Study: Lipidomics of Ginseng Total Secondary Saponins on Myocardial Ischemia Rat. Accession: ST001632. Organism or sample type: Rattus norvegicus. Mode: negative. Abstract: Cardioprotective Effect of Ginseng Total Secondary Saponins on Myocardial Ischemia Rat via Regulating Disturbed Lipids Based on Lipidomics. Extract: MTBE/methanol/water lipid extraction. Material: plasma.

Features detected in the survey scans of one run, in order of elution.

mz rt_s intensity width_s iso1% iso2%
847.650 917 1.5e3 11 - -
939.724 918 6.4e3 9 - -
966.744 918 5.3e3 9 38 -
747.567 918 3.7e3 19 - -
992.759 918 3.1e3 5 - -
821.568 918 2.7e3 9 - -
949.753 920 2.8e3 8 - -
793.537 920 1.9e3 10 - -
856.598 921 2.6e3 55 - -
899.736 922 5.8e3 4 43 -
889.707 922 4.5e3 7 - -
568.363 922 1.5e3 8 - -
916.727 923 3.6e3 7 - -
677.498 924 4.3e3 57 - -
950.677 924 4.1e3 67 - -
832.596 924 2.0e3 7 - -
915.724 924 1.9e3 5 - -
836.567 924 1.4e3 13 - -
885.552 925 6.0e3 123 - -
792.533 925 4.9e3 15 - -
922.583 925 3.5e3 17 - -
816.533 925 3.0e3 14 - -
725.510 925 2.6e3 25 - -
610.420 925 2.2e3 47 - -
748.570 925 1.8e3 31 - -
847.583 926 2.4e3 22 - -
899.585 926 1.9e3 21 - -
778.561 926 1.2e3 12 - -
976.837 927 6.2e3 9 86 -
966.807 927 1.7e3 5 - -
950.820 931 2.6e3 8 - -
791.491 931 1.6e3 11 - -
871.553 932 2.1e3 8 - -
678.501 933 1.8e3 11 - -
828.570 935 2.8e3 10 - -
941.739 936 1.7e3 10 - -
871.552 939 1.6e3 7 - -
627.410 940 2.1e3 20 - -
976.837 941 5.9e3 9 66 -
941.640 941 1.4e3 10 - -
950.821 943 2.5e3 9 - -
884.518 943 1.2e3 17 - -
600.391 945 6.5e3 19 27 34
940.648 946 3.0e3 21 - -
819.552 949 2.7e3 54 - -
918.743 952 4.0e3 8 - -
895.552 952 1.7e3 4 - -
820.565 953 3.2e3 16 56 -
901.752 955 2.9e3 8 - -
856.598 955 2.3e3 9 - -
871.553 955 2.0e3 8 - -
828.579 955 1.5e3 19 - -
804.564 955 1.2e3 5 - -
747.518 955 1.0e3 13 - -
891.723 956 4.9e3 10 63 37
760.515 957 2.5e3 24 - -
855.661 957 1.7e3 30 - -
748.569 957 1.5e3 23 - -
847.650 957 1.3e3 8 - -
418.294 957 1.1e3 12 - -
845.568 959 2.8e3 25 - -
854.575 959 2.1e3 8 - -
790.581 959 1.6e3 12 - -
894.549 960 3.0e3 21 - -
871.584 960 2.4e3 5 - -
964.837 960 2.4e3 10 - -
832.598 960 1.8e3 11 - -
610.420 961 1.8e3 17 - -
942.808 963 3.2e3 8 73 -
996.847 963 2.9e3 7 - -
850.493 966 1.0e3 7 - -
899.584 968 1.5e3 21 - -
941.640 972 1.7e3 17 - -
954.853 975 4.6e3 10 91 -
713.456 975 1.4e3 15 - -
854.580 978 4.6e3 20 - -
928.837 978 3.2e3 5 - -
791.491 978 2.5e3 14 - -
969.827 979 5.8e3 9 - -
995.843 979 4.8e3 7 - -
1095.910 979 3.6e3 9 77 -
1004.868 979 3.6e3 8 69 -
836.568 979 1.6e3 21 - -
968.824 980 5.5e3 11 - -
627.410 980 2.8e3 20 - -
413.279 980 1.3e3 8 - -
717.479 981 1.8e3 11 - -
714.459 981 8.5e2 11 - -
601.394 982 3.8e3 8 - -
956.823 983 4.0e3 9 58 -
819.551 986 2.3e3 13 - -
418.293 986 9.5e2 8 - -
899.585 987 1.4e3 9 - -
844.565 988 2.5e3 24 - -
871.582 990 1.3e3 5 - -
904.576 991 2.2e3 27 - -
678.501 993 1.5e3 13 - -
855.661 993 1.4e3 16 - -
898.581 994 2.2e3 12 - -
805.580 994 1.7e3 14 - -
830.564 994 1.4e3 24 - -
871.552 995 1.0e3 8 - -
828.580 996 1.0e3 11 - -
942.852 999 2.7e3 9 - -
713.455 999 1.2e3 11 - -
1006.884 1002 2.8e3 8 - -
956.824 1003 2.4e3 8 - -
941.640 1008 1.6e3 8 - -
413.279 1013 1.6e3 14 - -
930.852 1014 4.0e3 10 75 -
946.839 1018 1.9e3 7 - -
1006.884 1019 1.9e3 9 - -
830.564 1019 1.5e3 12 - -
804.565 1019 1.4e3 22 - -
997.858 1022 4.5e3 12 78 -
792.532 1023 1.7e3 17 - -
941.641 1023 1.7e3 7 - -
1097.925 1025 3.0e3 11 - -
713.453 1027 1.3e3 16 - -
855.581 1028 1.6e3 11 - -
602.388 1029 3.5e3 16 - -
930.853 1032 1.6e3 8 - -
856.599 1034 1.6e3 5 - -
886.555 1034 1.6e3 19 - -
860.696 1034 1.5e3 5 - -
918.853 1038 2.4e3 7 - -
994.884 1040 5.6e3 10 82 -
898.581 1040 2.5e3 22 - -
819.552 1040 9.9e2 8 - -
830.562 1041 1.4e3 10 - -
904.576 1042 2.3e3 31 - -
717.477 1046 1.9e3 17 - -
698.418 1046 1.3e3 22 - -
413.279 1048 1.3e3 5 - -
791.491 1051 1.9e3 10 - -
858.682 1051 1.6e3 12 - -
855.582 1052 2.2e3 12 - -
713.458 1053 2.0e3 17 - -
830.562 1053 1.5e3 14 - -
627.410 1054 3.9e3 17 - -
941.638 1055 2.4e3 11 - -
949.859 1058 2.5e3 4 - -
958.883 1060 2.9e3 9 - -
851.565 1060 1.5e3 15 - -
959.886 1061 2.8e3 11 - -
791.490 1061 1.3e3 10 - -
1125.957 1067 4.4e3 11 89 -
894.548 1068 1.3e3 5 - -
826.535 1070 9.4e2 13 - -
830.561 1072 1.6e3 16 - -
413.279 1072 1.4e3 24 - -
886.554 1074 1.9e3 3 - -
736.482 1077 1.6e3 16 - -
791.490 1079 2.2e3 19 - -
820.566 1079 1.7e3 11 - -
678.502 1080 1.9e3 10 - -
946.883 1080 1.8e3 8 - -
932.868 1082 3.2e3 9 77 -
941.640 1084 1.9e3 19 - -
870.550 1084 1.6e3 10 - -
966.664 1088 1.6e3 21 - -
940.648 1093 3.5e3 69 - -
717.478 1097 1.7e3 32 - -
725.510 1101 2.8e3 37 - -
601.394 1102 2.4e3 30 - -
855.582 1103 1.9e3 34 - -
628.412 1103 1.8e3 8 - -
740.472 1104 1.1e3 7 - -
941.640 1107 2.1e3 10 - -
858.679 1107 1.2e3 9 - -
713.438 1109 1.1e3 17 - -
792.533 1111 1.9e3 13 - -
859.692 1117 1.6e3 17 - -
740.477 1117 1.4e3 11 - -
713.458 1119 2.0e3 17 - -
894.548 1119 1.9e3 35 - -
898.581 1119 1.5e3 15 - -
851.565 1122 1.8e3 47 - -
855.582 1127 1.7e3 13 - -
413.279 1127 1.6e3 93 - -
678.501 1128 1.5e3 14 - -
830.563 1128 1.5e3 19 - -
747.567 1135 1.6e3 17 - -
870.550 1135 1.4e3 7 - -
855.582 1136 1.7e3 23 - -
894.548 1137 1.4e3 31 - -
717.478 1138 2.3e3 11 - -
941.639 1142 1.3e3 8 - -
747.566 1149 1.4e3 8 - -
601.394 1150 1.6e3 8 - -
713.455 1150 1.5e3 14 - -
610.419 1154 1.2e3 7 - -
791.491 1155 1.8e3 19 - -
859.694 1156 1.9e3 19 - -
828.570 1158 3.6e3 46 - -
713.457 1158 1.8e3 16 - -
826.538 1160 1.2e3 10 - -
805.411 1162 1.9e3 15 - -
627.410 1163 3.8e3 103 - -
941.639 1166 2.4e3 21 - -
855.583 1166 1.5e3 7 - -
898.582 1166 1.3e3 9 - -
870.550 1166 1.1e3 10 - -
736.481 1171 1.5e3 23 - -
844.564 1171 1.3e3 15 - -
966.663 1172 1.5e3 19 - -
804.579 1174 2.4e3 30 - -
742.500 1178 3.5e3 70 - -
830.563 1181 2.0e3 30 - -
894.548 1183 1.6e3 12 - -
870.551 1184 1.5e3 12 - -
717.478 1185 2.1e3 10 - -
904.576 1189 2.5e3 16 - -
713.441 1190 7.1e2 9 - -
736.481 1191 1.7e3 8 - -
851.565 1194 2.1e3 20 - -
601.394 1195 2.3e3 59 - -
966.665 1198 1.1e3 8 - -
836.567 1202 9.7e2 17 - -
747.567 1203 1.7e3 15 - -
859.693 1209 1.7e3 9 - -
966.665 1209 1.6e3 8 - -
941.641 1210 1.9e3 20 - -
894.548 1210 1.8e3 12 - -
717.478 1212 2.0e3 22 - -
610.419 1218 1.6e3 24 - -
826.534 1219 8.1e2 10 - -
805.410 1221 2.1e3 14 - -
791.491 1222 2.1e3 21 - -
736.481 1222 1.8e3 13 - -
859.695 1225 1.6e3 14 - -
855.582 1230 1.8e3 10 - -
413.279 1231 1.7e3 20 - -
628.413 1233 1.4e3 8 - -
836.566 1233 8.8e2 11 - -
898.584 1233 8.5e2 7 - -
941.639 1236 2.7e3 11 - -
602.388 1236 2.5e3 15 - -
791.491 1236 2.3e3 27 - -
830.562 1239 1.6e3 10 - -
713.458 1240 1.7e3 13 - -
713.456 1244 1.3e3 14 - -
601.394 1248 2.6e3 37 - -
941.639 1248 1.4e3 9 - -
804.578 1249 1.9e3 30 - -
678.501 1252 1.7e3 22 - -
717.478 1253 1.4e3 27 - -
851.565 1254 1.8e3 22 - -
790.582 1254 1.3e3 10 - -
855.582 1256 2.0e3 34 - -
879.596 1256 1.4e3 13 - -
792.534 1261 1.3e3 5 - -
610.418 1267 1.4e3 11 - -
791.491 1275 2.0e3 5 - -
805.410 1276 2.1e3 17 - -
878.593 1279 2.7e3 35 - -
602.388 1279 2.2e3 46 - -
855.582 1281 1.6e3 10 - -
713.458 1281 1.2e3 15 - -
610.419 1283 2.1e3 25 - -
791.491 1284 2.5e3 28 - -
870.550 1284 1.4e3 9 - -
790.582 1285 1.8e3 23 - -
966.663 1290 1.9e3 8 - -
747.566 1291 2.1e3 13 - -
941.639 1295 1.3e3 14 - -
830.561 1296 2.6e3 10 - -
736.481 1296 1.7e3 59 - -
713.457 1297 1.8e3 17 - -
857.677 1299 2.0e3 28 - -
601.394 1302 2.0e3 9 - -
717.478 1304 2.1e3 15 - -
713.457 1309 1.8e3 7 - -
851.565 1310 2.0e3 22 - -
804.578 1311 2.2e3 17 - -
857.677 1320 2.0e3 15 - -
836.566 1324 1.1e3 7 - -
851.565 1328 1.5e3 12 - -
941.641 1331 1.9e3 11 - -
713.458 1332 1.6e3 28 - -
792.532 1332 1.4e3 8 - -
836.567 1332 9.1e2 12 - -
678.502 1334 1.7e3 12 - -
736.481 1335 1.2e3 11 - -
717.478 1336 1.8e3 21 - -
791.491 1337 2.2e3 20 - -
885.551 1343 3.0e3 14 - -
851.566 1344 1.4e3 9 - -
941.638 1347 2.0e3 9 - -
713.459 1349 1.6e3 15 - -
602.387 1350 1.9e3 30 - -
601.394 1350 1.7e3 20 - -
804.578 1353 1.7e3 10 - -
790.582 1353 1.1e3 8 - -
836.567 1354 1.3e3 12 - -
805.410 1357 2.3e3 24 - -
884.516 1357 9.8e2 9 - -
885.552 1359 2.0e3 25 - -
855.583 1359 1.7e3 19 - -
717.479 1366 1.4e3 11 - -
713.456 1369 1.2e3 30 - -
413.279 1370 1.7e3 35 - -
898.583 1370 9.2e2 11 - -
855.582 1371 1.4e3 16 - -
717.478 1378 2.1e3 15 - -
791.491 1378 2.0e3 19 - -
804.578 1383 2.0e3 13 - -
610.419 1388 1.4e3 4 - -
805.411 1392 1.8e3 8 - -
941.641 1395 1.9e3 42 - -
855.581 1397 2.2e3 11 - -
894.549 1397 1.8e3 8 - -
713.458 1397 1.4e3 19 - -
859.693 1398 1.3e3 8 - -
713.440 1405 8.6e2 9 - -
413.279 1406 9.6e2 8 - -
830.563 1413 1.7e3 46 - -
857.676 1416 2.4e3 15 - -
747.567 1416 1.6e3 16 - -
855.580 1420 2.0e3 16 - -
717.478 1420 1.6e3 10 - -
792.533 1424 1.5e3 19 - -
791.491 1425 1.6e3 21 - -
805.411 1426 1.9e3 13 - -
